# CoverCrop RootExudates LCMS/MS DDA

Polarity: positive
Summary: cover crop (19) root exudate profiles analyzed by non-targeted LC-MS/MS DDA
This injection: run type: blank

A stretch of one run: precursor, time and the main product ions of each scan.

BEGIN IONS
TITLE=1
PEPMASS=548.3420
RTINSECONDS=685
548.3383 999
498.0993 218
116.0693 208
287.1237 156
531.3194 146
383.1651 130
541.3257 130
163.0220 125
489.2359 125
472.3165 119
485.3175 119
490.3621 119
539.3145 119
164.8991 109
178.0952 109
280.1138 109
491.3277 109
491.3577 109
112.0711 104
306.2063 104
530.2502 99
109.1024 94
164.9158 94
336.8991 94
396.8006 94
421.3340 94
470.2185 94
END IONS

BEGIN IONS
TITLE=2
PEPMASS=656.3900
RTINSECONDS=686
184.0741 999
656.3940 530
185.0755 270
639.4451 247
184.0883 176
463.3491 159
133.0860 147
159.0497 141
367.8001 141
496.3211 141
524.3073 135
565.3566 135
210.1489 123
397.2654 123
309.7933 118
574.8337 118
608.3213 118
175.1315 112
441.3096 112
458.1042 112
514.0374 112
100.9530 106
189.1441 106
261.1106 106
265.0840 106
370.1818 106
413.1372 106
443.0590 106
END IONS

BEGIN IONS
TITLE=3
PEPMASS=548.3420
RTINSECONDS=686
195.1064 999
531.4359 902
417.2921 877
236.1341 731
248.1289 731
413.2780 731
211.0490 682
448.3139 634
257.2334 609
379.1682 609
206.1654 585
439.2938 585
466.1928 561
491.2839 536
364.7393 512
82.9461 488
249.1823 488
370.2845 488
416.2127 488
531.6719 488
96.0869 463
482.6585 463
530.3873 463
276.2067 439
382.1575 439
387.0070 439
442.8609 439
513.3633 439
END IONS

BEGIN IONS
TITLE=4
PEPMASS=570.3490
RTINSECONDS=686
186.9202 999
527.3798 790
360.2000 767
413.1240 674
497.3387 651
178.1153 627
375.1305 604
547.2684 604
123.0929 581
225.8841 558
529.3533 558
89.0629 511
451.1198 511
418.2193 488
445.2703 465
449.7963 465
459.3232 465
488.8986 465
183.1741 441
245.1160 441
343.2086 441
349.1930 441
354.3272 441
177.1091 418
459.9350 418
END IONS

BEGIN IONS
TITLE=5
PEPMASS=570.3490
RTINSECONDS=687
531.1259 999
489.2587 795
511.3131 703
562.8539 703
258.1116 647
267.1336 610
184.9836 573
123.0558 555
133.0821 537
407.3685 481
195.1225 462
489.0942 425
355.0599 407
444.2812 407
135.0827 388
229.0827 388
283.1869 388
487.2365 388
511.3582 388
131.0653 370
238.8533 370
386.2132 370
406.2442 370
427.3954 370
516.3372 370
525.1064 370
529.1279 370
532.8487 370
END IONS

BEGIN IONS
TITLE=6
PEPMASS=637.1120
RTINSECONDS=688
298.1338 999
476.2953 370
466.2934 200
468.3073 200
419.2925 185
574.4705 185
164.0093 178
575.3354 178
395.1699 170
501.8340 170
80.9541 163
90.0652 155
300.9269 155
432.3130 155
569.8969 155
555.3262 148
282.2839 141
295.8777 141
491.3717 141
569.3322 141
588.3073 141
601.7827 141
209.1304 133
496.4050 133
506.5061 133
536.2844 133
579.4200 133
END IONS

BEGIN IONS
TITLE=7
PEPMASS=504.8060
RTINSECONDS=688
369.2541 999
352.2171 832
281.0576 666
381.1663 666
504.8035 583
117.0896 500
444.4150 500
118.9808 479
307.2204 479
135.0766 458
463.2908 458
298.1849 437
353.9234 437
358.1269 416
378.9669 416
432.3030 416
445.3407 416
235.0727 395
153.0742 374
319.2257 374
336.1051 374
383.1198 374
446.3054 374
488.3453 374
END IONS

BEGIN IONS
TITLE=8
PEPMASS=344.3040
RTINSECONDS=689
171.1307 999
258.2262 500
259.2410 437
147.0088 412
82.0648 387
160.1192 362
303.1699 350
303.2507 337
257.2073 312
79.0526 300
268.2067 300
327.0381 300
328.2017 300
211.1169 275
147.0303 237
246.1469 225
256.1264 225
295.2081 225
303.0851 225
END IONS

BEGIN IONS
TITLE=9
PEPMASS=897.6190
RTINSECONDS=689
897.6137 999
245.0890 145
685.5906 107
172.9476 95
598.3903 71
880.2258 71
741.8295 68
778.8777 68
881.3957 68
438.2877 65
767.3025 65
743.9667 62
777.3863 62
798.3571 62
812.8351 59
710.2925 56
810.4362 56
END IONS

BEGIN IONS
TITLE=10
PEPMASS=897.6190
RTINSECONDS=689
897.6237 999
695.7199 71
691.4430 60
854.9422 58
739.5057 54
508.9023 47
588.9600 45
756.1994 43
821.8034 43
510.8656 41
717.2231 41
796.7845 41
592.4034 39
643.7775 35
744.4042 34
END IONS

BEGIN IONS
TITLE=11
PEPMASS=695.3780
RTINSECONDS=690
601.2191 999
379.8869 574
125.0639 540
555.3792 540
409.2162 448
684.3335 310
535.4521 298
566.8857 298
553.7868 264
550.8099 253
164.1080 241
540.6220 241
541.1902 230
403.7558 207
441.2426 207
543.2911 207
575.4965 207
607.3179 207
637.1687 207
END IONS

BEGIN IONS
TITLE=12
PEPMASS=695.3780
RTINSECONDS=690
614.5948 999
458.3559 753
613.9255 666
629.3845 613
473.1637 543
685.9415 508
439.2029 491
196.1151 438
614.2067 421
647.7551 421
654.9607 403
677.3827 403
312.1685 386
326.1673 386
418.7430 368
470.8891 368
633.4678 368
165.1642 350
530.9241 350
575.2231 350
586.8665 350
140.0641 333
416.0888 333
91.0517 315
315.0938 315
522.2640 315
575.4574 315
END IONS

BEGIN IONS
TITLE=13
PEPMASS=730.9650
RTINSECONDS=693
655.1998 999
649.0393 844
463.2580 799
668.3988 799
229.1537 777
368.2657 666
520.1676 666
343.9978 644
155.1125 622
645.9404 577
232.1270 555
441.1930 533
617.2409 488
690.8511 488
423.3177 466
446.2783 466
299.2675 444
633.3121 444
695.7275 444
713.3923 444
111.0822 422
117.0906 400
616.2820 400
END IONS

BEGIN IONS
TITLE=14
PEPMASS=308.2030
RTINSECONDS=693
227.1410 999
157.0974 859
252.1766 699
191.1023 679
223.1900 679
149.0615 599
152.1211 579
123.1240 519
194.1141 519
226.2174 500
135.9893 480
292.2044 480
58.9943 460
83.0497 460
210.1336 460
260.2477 440
112.0807 420
235.2170 420
107.0853 400
110.0592 400
196.1318 400
212.1410 400
226.1246 400
70.0756 380
208.1069 380
230.1084 380
92.0540 360
95.0859 360
END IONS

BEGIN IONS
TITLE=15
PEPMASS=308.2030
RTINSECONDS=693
209.0338 999
85.0259 867
279.2009 810
85.0322 660
189.1722 660
172.1139 641
237.1638 584
95.0806 528
266.0743 509
131.0903 490
278.1879 490
293.2193 490
235.1280 471
265.1936 433
109.0391 415
224.2019 415
228.1352 415
231.0564 415
83.0484 396
184.8862 396
238.2180 396
121.0305 377
140.1053 377
260.1676 377
180.9624 358
185.8835 358
279.1507 358
93.0671 339
END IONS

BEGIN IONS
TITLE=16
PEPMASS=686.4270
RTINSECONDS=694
686.4189 999
415.2442 334
389.1791 310
301.0920 204
604.6488 204
445.3307 187
663.9500 179
221.1745 171
281.9563 171
320.2551 171
343.1333 171
375.1194 171
408.3141 171
417.2290 171
532.3275 171
656.3354 171
273.1133 163
282.1196 163
320.1413 163
546.4534 163
619.2950 163
645.2808 163
301.0736 155
221.1390 147
301.2711 147
302.0767 147
409.2199 147
476.4909 147
END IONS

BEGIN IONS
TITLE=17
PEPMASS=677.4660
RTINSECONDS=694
536.4907 999
117.0946 485
642.5720 369
421.9967 340
474.3547 330
637.3148 310
516.3801 281
243.1191 272
525.4969 262
568.3474 242
535.4753 233
438.0213 223
519.1981 223
668.4129 223
498.0060 213
281.0911 204
347.9945 194
429.1439 194
503.0867 194
585.3508 194
618.3792 194
301.1518 184
452.8807 184
455.3398 184
593.3104 184
97.0995 175
264.1206 175
637.1999 175
END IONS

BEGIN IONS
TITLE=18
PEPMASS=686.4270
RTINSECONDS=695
450.1920 999
385.1817 799
555.8660 774
213.1215 749
479.2981 699
658.4145 674
69.0684 625
405.0934 625
425.1122 600
369.2049 550
480.3159 550
605.3762 550
99.1190 500
266.1724 500
302.0762 500
460.4912 500
508.2913 500
575.0927 474
585.8136 474
419.0208 450
460.2236 450
635.0153 450
675.8425 450
END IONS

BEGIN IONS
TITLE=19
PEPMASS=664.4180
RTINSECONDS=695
623.3990 999
445.3219 922
626.3885 615
392.7917 492
433.2425 446
504.5354 446
520.0114 400
591.2148 384
604.2999 384
608.3830 369
558.3165 338
208.1385 323
619.2434 323
569.5103 307
496.3366 292
219.0548 277
222.1137 277
332.9666 277
630.3800 277
656.9244 277
END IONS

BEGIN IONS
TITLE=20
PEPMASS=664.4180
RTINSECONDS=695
324.8445 999
309.2764 976
454.1615 906
173.1198 766
551.1525 697
630.3548 697
295.1128 650
654.3434 627
157.1075 604
260.2198 604
282.8526 604
323.2494 581
436.7326 581
523.4607 581
635.6231 581
636.3300 581
184.9829 557
297.1776 557
374.3687 557
398.3098 557
514.3085 557
597.2662 557
619.1985 557
210.9827 534
507.2387 534
384.1575 511
513.1319 488
117.9622 464
END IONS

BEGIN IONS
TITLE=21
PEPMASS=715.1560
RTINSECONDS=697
715.1613 999
487.7631 35
525.2728 33
540.3138 33
608.8221 32
397.1361 30
277.3292 29
309.1093 26
618.3626 26
283.2513 25
265.1613 24
685.2248 24
306.8880 21
503.2956 21
542.9841 21
696.4777 21
265.8988 20
375.1233 20
481.0668 20
527.7308 20
554.7962 20
622.2023 20
673.3457 20
679.4047 20
687.3941 20
205.1952 19
226.9566 19
326.8352 18
END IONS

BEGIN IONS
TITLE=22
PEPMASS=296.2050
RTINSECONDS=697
74.0647 999
152.0848 448
210.1285 413
107.0900 400
115.0557 304
123.0813 304
123.1135 288
237.1067 272
199.0401 248
133.0677 232
114.0924 208
229.9594 208
253.1922 208
269.0737 208
252.2341 200
67.0576 192
91.0586 192
93.0293 192
95.0417 192
223.1048 192
266.1935 192
291.7201 192
268.1873 184
239.1743 176
239.1990 168
57.0715 160
95.0471 160
135.0819 160
END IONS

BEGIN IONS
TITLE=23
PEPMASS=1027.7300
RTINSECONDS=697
1027.7322 999
707.3743 141
891.8616 122
128.9561 118
648.4133 112
516.7946 96
876.9773 96
1006.3766 96
847.8088 86
923.3842 86
986.9509 80
795.6613 77
744.4253 70
375.1907 67
769.0723 67
860.8830 64
949.3705 64
892.6746 61
1019.7612 61
769.4486 58
1010.6238 58
END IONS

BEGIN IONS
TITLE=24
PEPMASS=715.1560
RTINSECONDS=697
715.1642 999
677.3658 42
563.4090 40
643.2867 38
673.9827 35
584.3378 31
143.0901 29
215.1227 29
496.2405 29
597.2835 29
215.1308 26
633.1949 25
280.2593 24
647.3978 24
207.0655 22
496.3036 22
420.7126 21
541.2756 20
545.3898 20
631.2898 20
113.0608 19
217.1456 19
631.4005 19
680.1142 19
681.3328 19
164.9277 18
376.3011 18
283.8364 17
END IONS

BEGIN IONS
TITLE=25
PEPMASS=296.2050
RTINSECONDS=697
256.2700 999
107.0926 557
256.0774 494
69.0710 473
91.0605 473
209.0908 452
166.0365 400
157.0904 358
185.1210 358
103.0567 337
213.0694 326
158.0814 315
93.0771 305
209.0795 305
214.1183 295
226.1717 295
254.1319 273
196.1100 252
280.1288 252
296.2080 252
153.0530 242
184.9597 231
67.0545 221
111.0046 221
133.0758 221
135.0777 221
136.0392 221
170.0939 221
END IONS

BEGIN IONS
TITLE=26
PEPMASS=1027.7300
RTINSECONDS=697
1027.7156 999
768.9890 137
381.2679 120
944.3398 117
778.9172 89
549.0950 87
550.2975 70
677.3708 70
718.5583 70
987.8536 70
888.5015 67
925.6083 64
960.9773 59
587.8929 56
682.8571 56
942.7447 56
104.1093 53
981.5281 50
1010.9409 50
1025.0369 50
END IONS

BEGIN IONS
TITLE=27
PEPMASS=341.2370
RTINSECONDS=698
301.0807 999
284.2025 233
125.0212 226
97.1025 206
119.0139 186
128.0451 173
301.0584 173
301.1183 173
327.1591 166
195.1184 160
124.9517 153
203.1099 140
301.1445 140
341.2359 140
198.0070 133
83.0820 127
128.9449 127
197.0451 127
239.1273 127
149.1275 120
213.0602 120
259.0511 120
END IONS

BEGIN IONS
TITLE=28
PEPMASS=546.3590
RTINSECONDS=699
446.2955 999
528.3832 379
510.4266 273
447.2909 215
546.3597 212
528.3506 192
326.1015 186
380.2254 145
161.1404 131
505.2918 122
126.0593 99
137.0685 96
428.3010 96
312.1912 90
164.1121 87
435.1756 81
99.0806 78
123.9398 75
501.4655 75
326.9933 73
229.0667 70
296.2549 70
418.2973 70
510.4121 68
260.1741 67
401.2725 67
431.7884 67
475.2739 67
END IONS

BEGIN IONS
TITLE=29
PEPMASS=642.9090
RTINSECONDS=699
642.9122 999
123.9432 325
403.2338 252
300.2638 163
301.0719 157
195.1056 142
608.8916 136
223.1409 131
333.2048 131
607.3032 131
133.0864 126
229.8064 126
415.2437 115
512.4113 115
352.0527 110
632.3011 110
295.1144 105
327.0724 105
481.1732 105
497.1841 105
535.0677 105
566.2371 105
603.2982 105
622.1274 105
186.9124 94
262.1094 94
262.1602 94
384.2099 94
END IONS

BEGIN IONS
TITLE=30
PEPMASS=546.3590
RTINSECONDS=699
446.2912 999
528.3703 808
401.2737 466
447.2912 338
529.3602 187
151.1227 166
402.2799 166
529.3857 156
373.2777 153
400.2927 153
528.4319 148
446.3250 140
546.3620 135
529.4257 119
476.2534 111
447.3113 106
109.0733 100
428.2758 100
418.3043 98
327.2527 95
263.1701 92
506.1826 90
330.8084 87
412.2679 84
383.2518 79
411.2711 74
317.2068 71
347.1166 71
END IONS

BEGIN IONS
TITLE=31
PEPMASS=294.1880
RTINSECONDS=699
171.0293 999
277.1458 837
135.0759 769
197.1310 756
279.2025 526
222.1323 486
236.2068 445
225.0892 432
105.0756 405
195.0322 405
264.1787 405
144.0904 351
93.0720 337
95.0914 337
267.1587 337
69.0713 324
79.0551 324
139.9960 324
201.0464 324
136.0257 310
266.1673 310
168.0776 297
251.1277 297
81.0703 283
91.0601 283
99.0657 283
103.0557 283
85.0319 270
END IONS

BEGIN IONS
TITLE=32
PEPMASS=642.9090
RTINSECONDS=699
408.2706 999
582.5204 971
501.9145 861
461.3556 832
586.0007 832
227.1262 722
512.4216 722
515.3328 666
557.2291 666
563.3195 666
432.2565 638
185.9733 555
459.2733 555
588.3047 555
596.4365 555
412.2496 527
626.3504 527
291.2025 500
308.0420 500
365.2167 500
399.3442 500
427.2133 500
461.9399 500
END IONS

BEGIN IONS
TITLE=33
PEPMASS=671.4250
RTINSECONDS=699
671.4160 999
622.8878 292
133.9833 207
622.4005 181
177.1106 169
460.2523 165
304.1703 157
636.1795 138
151.1125 134
523.0150 115
654.4542 115
653.9196 111
541.7769 100
131.0737 92
160.1164 92
619.2347 92
557.1141 88
582.9196 84
663.3233 84
525.7533 81
616.4052 81
244.0986 77
344.8222 77
584.1804 77
303.2775 69
413.1420 69
491.6001 69
550.6088 69
END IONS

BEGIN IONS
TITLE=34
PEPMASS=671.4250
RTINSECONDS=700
671.4249 999
404.9314 625
117.0979 400
285.1922 292
363.6529 267
340.1708 258
133.0859 242
598.8114 225
526.8392 208
574.4791 208
622.8978 200
635.3721 200
499.0314 175
529.1006 175
583.3651 175
630.2620 175
636.4030 175
262.1332 167
390.2066 167
572.3359 167
605.3000 167
631.3814 167
294.8788 158
456.9303 158
473.1383 150
END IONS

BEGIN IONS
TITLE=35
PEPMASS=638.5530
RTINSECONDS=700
283.2640 999
255.2303 860
281.2531 603
309.2789 506
284.2680 385
393.1295 375
236.2129 257
371.1737 250
463.3017 229
491.2863 215
116.0818 194
435.8833 194
492.3468 194
83.0861 173
600.3839 173
85.0687 166
621.4237 153
101.0590 146
284.2749 139
382.1560 139
503.3270 139
598.9240 139
374.8341 132
380.2444 132
382.8503 132
439.1319 132
578.3158 132
146.0108 125
END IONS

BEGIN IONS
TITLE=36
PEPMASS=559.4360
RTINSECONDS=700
222.1197 999
161.0325 524
387.2121 352
320.2367 295
222.1316 287
130.0948 280
279.1613 252
389.1167 223
411.1792 201
499.4148 201
262.1839 187
221.1173 180
320.8702 180
499.3315 180
449.7874 172
477.9270 172
510.2927 172
124.1108 158
225.0722 151
449.2872 144
431.8736 137
460.2644 137
123.0780 129
266.8876 129
432.3826 129
462.3534 129
505.2575 129
END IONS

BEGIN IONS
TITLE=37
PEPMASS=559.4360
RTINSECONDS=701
559.4311 999
222.1227 961
316.1781 451
316.1911 205
189.0457 176
477.3291 170
107.9633 158
499.4291 152
471.2654 147
264.1685 141
350.1261 141
244.1267 129
114.0940 123
179.1139 123
223.1282 123
337.2151 123
540.3779 123
358.2618 117
123.9413 111
184.0692 111
541.4409 111
365.8792 106
437.8140 106
477.1282 106
END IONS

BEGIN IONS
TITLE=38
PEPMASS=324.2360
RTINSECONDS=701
284.2934 999
267.0160 369
173.1089 258
283.2639 211
179.8087 193
139.1130 164
197.0168 164
130.0625 158
307.2513 158
178.1632 152
251.1277 152
128.0816 146
278.1412 146
324.2338 141
112.9901 135
153.1325 135
149.0613 129
151.1152 129
264.1350 123
175.1111 117
269.1797 117
282.3230 117
284.2391 117
307.2386 117
198.1294 111
284.0949 111
225.1427 105
226.2493 105
END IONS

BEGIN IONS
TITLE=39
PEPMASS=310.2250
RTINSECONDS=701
239.1413 999
270.2812 999
135.1172 975
306.7500 761
121.0934 714
268.3057 690
226.1544 666
229.2296 594
81.0648 571
181.1034 571
245.0490 571
223.1450 523
249.0691 523
71.0846 500
124.0506 500
255.1875 500
102.0872 476
107.0834 476
125.1372 476
197.0934 476
228.2289 476
229.2371 457
109.0986 452
120.0791 452
184.1164 452
81.0721 428
88.0738 428
END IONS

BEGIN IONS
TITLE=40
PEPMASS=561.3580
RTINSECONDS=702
107.0537 999
177.0372 922
337.1956 897
513.6603 768
239.2427 717
210.1948 640
514.3077 615
277.0592 589
480.8255 538
516.3040 538
315.1864 512
395.3183 512
478.7397 512
197.0882 487
281.0375 487
318.0777 487
480.2467 487
112.0511 461
177.0271 461
210.0882 461
445.2946 461
525.8518 461
551.6976 461
END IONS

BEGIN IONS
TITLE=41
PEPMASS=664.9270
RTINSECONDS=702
340.2846 999
279.1013 450
487.1414 439
542.0562 362
292.8446 340
253.1391 318
337.3247 307
156.9455 275
564.2621 263
400.9937 252
624.2873 252
505.1631 242
390.3358 220
351.2521 209
553.4274 209
256.8232 198
384.7770 198
597.1555 198
651.3461 198
END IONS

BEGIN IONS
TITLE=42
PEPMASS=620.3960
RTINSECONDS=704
535.3611 999
426.2453 803
572.3594 764
494.3703 744
427.2205 549
162.0619 509
184.8890 509
421.3320 490
449.0000 490
123.0477 470
177.1021 470
521.1464 470
616.3800 450
111.0887 431
461.0436 431
177.1188 411
210.0832 411
521.2453 411
598.3611 411
588.2786 392
593.3908 392
107.9689 372
207.1517 372
345.7976 372
218.9114 353
222.1300 353
461.2718 353
END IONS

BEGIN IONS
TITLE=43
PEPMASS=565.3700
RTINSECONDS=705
427.1094 999
442.8155 595
441.8118 582
307.2381 544
312.3441 506
437.2974 468
394.2543 417
471.0960 367
423.9704 342
121.0464 316
476.5728 316
525.3560 316
297.8464 304
442.7948 304
484.2277 304
216.1833 291
341.2498 291
526.1958 291
368.2404 266
539.8423 266
127.1317 253
159.1224 253
422.1807 253
496.3345 253
524.4102 253
525.3176 253
519.1656 240
521.9570 240
END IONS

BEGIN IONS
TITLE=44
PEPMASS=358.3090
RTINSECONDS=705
229.1586 999
179.0907 735
146.1189 500
231.1955 411
248.1251 397
148.1175 367
286.1682 353
189.0779 338
276.2289 338
116.0575 308
229.2798 294
161.0385 279
252.0508 279
217.8633 264
END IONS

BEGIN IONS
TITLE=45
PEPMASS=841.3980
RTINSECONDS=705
841.3923 999
772.3193 204
621.9648 137
670.6694 79
806.9260 70
737.0609 65
782.5317 65
811.2871 58
463.8718 56
466.9674 56
833.4490 56
183.1056 51
406.3282 51
528.1173 49
553.9312 49
745.4147 49
597.7851 46
754.8469 46
781.3665 46
101.1002 44
433.7978 44
725.3727 42
754.2577 42
END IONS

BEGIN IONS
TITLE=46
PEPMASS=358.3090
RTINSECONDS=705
176.1065 999
341.2368 556
145.0567 500
259.0901 500
233.0883 485
158.1113 471
213.8893 471
299.1298 471
300.0481 442
190.1738 414
221.1386 400
257.1453 400
175.0608 385
238.1286 371
247.0361 357
78.0480 342
283.1629 342
299.1041 300
322.2660 300
135.1240 285
243.1329 285
245.1469 285
154.0766 271
202.0828 271
147.0030 257
201.0729 257
243.1155 257
245.1336 257
END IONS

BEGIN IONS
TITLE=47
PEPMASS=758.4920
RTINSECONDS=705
758.5029 999
626.7328 67
396.8830 52
659.6268 52
686.2589 52
504.0680 47
521.2662 47
212.1304 45
244.0404 45
466.1666 45
184.0733 43
263.9765 43
443.1792 43
544.3630 43
623.8124 43
672.3728 43
719.9059 43
646.2389 39
END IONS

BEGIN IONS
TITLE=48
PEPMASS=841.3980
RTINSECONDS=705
841.4058 999
603.6495 378
613.3857 270
765.4651 203
437.3376 159
245.9859 127
768.9725 123
697.1862 99
826.8331 95
825.2910 91
396.2444 75
666.3340 72
796.0770 72
END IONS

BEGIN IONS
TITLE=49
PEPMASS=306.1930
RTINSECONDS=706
266.2535 999
265.2051 692
265.1946 634
119.0888 557
160.0089 480
179.1033 480
136.1170 442
223.1514 442
194.1347 423
247.1227 403
289.1950 403
83.0898 384
209.1132 384
210.1367 365
276.0826 365
225.1612 346
261.1608 346
END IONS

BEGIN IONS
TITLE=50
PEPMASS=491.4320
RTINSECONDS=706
210.1857 999
451.3015 94
211.2018 87
282.2870 81
91.0547 70
419.2982 62
227.2162 60
475.0168 58
474.4390 55
133.0989 53
244.9746 49
444.3557 49
456.3188 47
211.8167 45
222.1859 45
189.1235 43
269.2163 43
417.4320 43
458.3283 43
474.4201 43
319.0858 41
388.7296 41
333.1783 38
368.7888 38
372.3045 38
END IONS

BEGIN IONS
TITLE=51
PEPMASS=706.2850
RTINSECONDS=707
565.2748 999
566.2823 295
569.3881 110
477.3282 103
667.4136 96
673.3647 72
660.4149 69
287.7419 62
566.2592 62
440.0357 60
602.8644 60
109.1006 57
522.2167 57
592.0270 57
366.2273 55
615.4195 55
665.3779 55
699.4442 55
253.0238 50
463.1174 50
474.7874 50
568.5686 50
261.1120 48
518.3681 48
570.5257 48
622.2919 48
622.3215 45
644.4052 45
END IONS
